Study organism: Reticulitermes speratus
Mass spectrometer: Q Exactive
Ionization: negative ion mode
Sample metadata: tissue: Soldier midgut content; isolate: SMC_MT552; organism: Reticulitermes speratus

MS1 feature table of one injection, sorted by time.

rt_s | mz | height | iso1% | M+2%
156 | 359.8708 | 3.3e4 | - | -
156 | 427.8578 | 3.2e4 | - | -
156 | 434.8930 | 2.5e4 | - | -
156 | 237.9299 | 2.1e4 | - | -
156 | 493.8189 | 2.1e4 | - | -
156 | 342.8245 | 1.5e4 | - | -
156 | 233.9354 | 1.5e4 | - | -
156 | 284.9683 | 1.4e4 | - | -
157 | 356.8304 | 3.9e4 | - | -
157 | 229.8738 | 3.9e4 | - | -
157 | 233.9464 | 3.3e4 | - | -
157 | 425.8631 | 2.9e4 | - | -
157 | 575.7858 | 2.8e4 | - | -
157 | 419.8542 | 2.3e4 | - | -
157 | 353.8546 | 1.4e4 | - | -
160 | 236.9292 | 3.8e4 | - | -
160 | 248.9813 | 3.5e4 | - | -
160 | 404.9188 | 2.8e4 | - | -
160 | 572.7892 | 2.8e4 | - | -
160 | 253.9186 | 2.7e4 | - | -
160 | 291.9109 | 1.8e4 | - | -
160 | 297.9008 | 1.5e4 | - | -
162 | 437.8467 | 2.6e4 | - | -
162 | 455.8208 | 1.6e4 | - | -
162 | 532.9246 | 1.5e4 | - | -
162 | 534.7797 | 1.4e4 | - | -
162 | 241.8824 | 1.3e4 | - | -
165 | 337.9163 | 3.9e4 | - | -
165 | 439.8878 | 3.7e4 | - | -
165 | 485.8399 | 3.1e4 | - | -
165 | 307.8902 | 2.5e4 | - | -
165 | 387.8330 | 2.2e4 | - | -
165 | 478.8453 | 1.9e4 | - | -
165 | 451.8433 | 1.7e4 | - | -
165 | 258.1820 | 1.4e4 | - | -
167 | 323.9100 | 1.7e4 | - | -
167 | 309.8791 | 1.7e4 | - | -
167 | 437.8752 | 1.5e4 | - | -
167 | 495.8446 | 1.3e4 | - | -
169 | 316.9475 | 2.6e4 | - | -
169 | 475.8081 | 2.5e4 | - | -
169 | 393.8929 | 2.1e4 | - | -
169 | 277.8766 | 1.8e4 | - | -
171 | 521.8119 | 3.6e4 | - | -
171 | 375.8770 | 2.6e4 | - | -
171 | 501.8581 | 2.6e4 | - | -
171 | 377.9085 | 2.2e4 | - | -
171 | 315.8498 | 1.9e4 | - | -
171 | 533.8062 | 1.8e4 | - | -
171 | 296.9476 | 1.8e4 | - | -
171 | 442.8335 | 1.7e4 | - | -
171 | 275.9185 | 1.6e4 | - | -
171 | 330.8855 | 1.6e4 | - | -
171 | 242.1508 | 1.5e4 | - | -
171 | 332.9214 | 1.5e4 | - | -
172 | 328.0583 | 2.9e4 | - | -
172 | 431.8786 | 2.7e4 | - | -
172 | 384.8581 | 2.2e4 | - | -
172 | 286.9697 | 2.2e4 | - | -
172 | 360.8808 | 2.1e4 | - | -
172 | 396.9095 | 2.0e4 | - | -
172 | 473.8390 | 1.7e4 | - | -
172 | 441.8352 | 1.7e4 | - | -
172 | 404.8848 | 1.6e4 | - | -
172 | 332.9409 | 1.5e4 | - | -
174 | 376.8907 | 3.7e4 | - | -
174 | 355.0283 | 3.4e4 | - | -
174 | 435.8932 | 2.6e4 | - | -
174 | 389.8922 | 2.3e4 | - | -
174 | 389.9082 | 2.0e4 | - | -
174 | 321.9207 | 1.7e4 | - | -
174 | 449.8636 | 1.7e4 | - | -
174 | 280.9166 | 1.4e4 | - | -
176 | 469.8648 | 3.8e4 | - | -
176 | 325.2018 | 3.0e4 | - | -
176 | 566.7708 | 2.6e4 | - | -
176 | 459.8370 | 2.5e4 | - | -
176 | 486.8325 | 2.2e4 | - | -
176 | 426.9080 | 2.0e4 | - | -
176 | 589.8312 | 1.7e4 | - | -
176 | 455.8793 | 1.7e4 | - | -
176 | 371.8491 | 1.7e4 | - | -
176 | 307.9370 | 1.5e4 | - | -
176 | 383.8552 | 1.4e4 | - | -
176 | 274.9606 | 1.4e4 | - | -
176 | 232.9879 | 1.4e4 | - | -
178 | 350.9129 | 3.5e4 | - | -
178 | 283.1104 | 3.3e4 | - | -
178 | 359.8980 | 3.3e4 | - | -
178 | 236.9999 | 1.9e4 | - | -
178 | 367.8693 | 1.5e4 | - | -
178 | 346.9244 | 1.4e4 | - | -
180 | 248.9602 | 3.8e4 | - | -
180 | 517.8321 | 2.3e4 | - | -
180 | 430.9214 | 1.8e4 | - | -
180 | 386.8809 | 1.6e4 | - | -
180 | 257.9131 | 1.5e4 | - | -
180 | 277.1442 | 1.4e4 | - | -
183 | 330.8990 | 2.0e4 | - | -
183 | 416.8779 | 1.9e4 | - | -
183 | 313.8715 | 1.8e4 | - | -
183 | 501.8085 | 1.6e4 | - | -
185 | 353.8638 | 2.7e4 | - | -
185 | 300.9619 | 2.0e4 | - | -
185 | 408.8433 | 1.6e4 | - | -
186 | 556.8150 | 2.0e4 | - | -
186 | 444.9100 | 1.7e4 | - | -
186 | 342.1173 | 1.6e4 | - | -
186 | 273.8816 | 1.6e4 | - | -
186 | 279.8566 | 1.5e4 | - | -
186 | 332.9215 | 1.5e4 | - | -
188 | 382.9399 | 2.6e4 | - | -
188 | 299.8821 | 1.9e4 | - | -
188 | 304.9388 | 1.9e4 | - | -
188 | 503.8043 | 1.5e4 | - | -
189 | 334.8794 | 1.8e4 | - | -
189 | 457.8345 | 1.5e4 | - | -
190 | 536.8036 | 2.1e4 | - | -
190 | 457.8798 | 1.7e4 | - | -
190 | 426.8669 | 1.5e4 | - | -
190 | 307.0801 | 1.4e4 | - | -
192 | 220.9857 | 3.0e4 | - | -
192 | 606.0737 | 3.0e4 | - | -
192 | 468.8174 | 1.7e4 | - | -
192 | 424.8323 | 1.6e4 | - | -
192 | 297.9008 | 1.6e4 | - | -
192 | 320.9070 | 1.6e4 | - | -
192 | 486.7876 | 1.3e4 | - | -
192 | 255.9561 | 1.3e4 | - | -
195 | 492.8548 | 2.5e4 | - | -
195 | 276.9952 | 2.0e4 | - | -
195 | 270.2074 | 1.9e4 | - | -
195 | 543.8358 | 1.8e4 | - | -
195 | 291.9111 | 1.6e4 | - | -
195 | 488.8781 | 1.5e4 | - | -
195 | 230.9858 | 1.3e4 | - | -
197 | 342.1171 | 2.4e4 | - | -
197 | 298.9138 | 2.1e4 | - | -
197 | 410.9346 | 1.9e4 | - | -
197 | 495.8448 | 1.6e4 | - | -
199 | 437.8473 | 1.8e4 | - | -
199 | 660.7093 | 1.8e4 | - | -
199 | 403.8488 | 1.7e4 | - | -
199 | 402.9383 | 1.5e4 | - | -
201 | 289.9365 | 1.9e4 | - | -
201 | 384.8854 | 1.5e4 | - | -
201 | 392.8898 | 1.4e4 | - | -
201 | 419.8920 | 1.4e4 | - | -
202 | 270.9289 | 2.7e4 | - | -
202 | 492.8046 | 2.4e4 | - | -
202 | 446.9047 | 1.6e4 | - | -
204 | 225.9597 | 1.6e4 | - | -
204 | 490.8073 | 1.3e4 | - | -
205 | 379.8392 | 1.7e4 | - | -
205 | 634.7595 | 1.6e4 | - | -
207 | 348.9278 | 2.7e4 | - | -
207 | 511.8175 | 2.6e4 | - | -
207 | 572.7887 | 1.9e4 | - | -
207 | 298.9640 | 1.6e4 | - | -
207 | 369.9214 | 1.4e4 | - | -
207 | 439.8365 | 1.3e4 | - | -
208 | 417.8542 | 2.4e4 | - | -
208 | 488.8086 | 2.1e4 | - | -
208 | 386.8822 | 1.9e4 | - | -
208 | 290.0098 | 1.8e4 | - | -
208 | 589.7629 | 1.7e4 | - | -
208 | 473.8379 | 1.6e4 | - | -
208 | 412.8817 | 1.6e4 | - | -
208 | 268.8739 | 1.4e4 | - | -
208 | 318.9067 | 1.3e4 | - | -
211 | 453.8208 | 2.7e4 | - | -
211 | 476.8475 | 2.2e4 | - | -
211 | 520.7763 | 2.1e4 | - | -
211 | 239.1284 | 1.8e4 | - | -
211 | 326.8299 | 1.8e4 | - | -
211 | 380.8653 | 1.7e4 | - | -
211 | 396.8713 | 1.5e4 | - | -
211 | 256.9367 | 1.4e4 | - | -
213 | 305.8606 | 3.1e4 | - | -
213 | 379.8771 | 2.8e4 | - | -
213 | 494.8199 | 2.5e4 | - | -
213 | 566.7711 | 2.1e4 | - | -
213 | 575.7855 | 2.1e4 | - | -
213 | 393.1006 | 1.7e4 | - | -
213 | 371.8492 | 1.5e4 | - | -
213 | 221.1543 | 1.4e4 | - | -
213 | 411.8386 | 1.4e4 | - | -
215 | 414.9116 | 2.2e4 | - | -
215 | 535.8048 | 1.6e4 | - | -
215 | 337.9521 | 1.5e4 | - | -
217 | 346.9944 | 3.2e4 | - | -
217 | 444.9103 | 2.1e4 | - | -
217 | 478.8483 | 2.0e4 | - | -
217 | 457.8797 | 1.6e4 | - | -
217 | 443.8645 | 1.6e4 | - | -
217 | 470.8148 | 1.4e4 | - | -
217 | 257.9132 | 1.4e4 | - | -
219 | 309.9209 | 3.1e4 | - | -
219 | 374.8458 | 2.5e4 | - | -
219 | 348.8906 | 2.4e4 | - | -
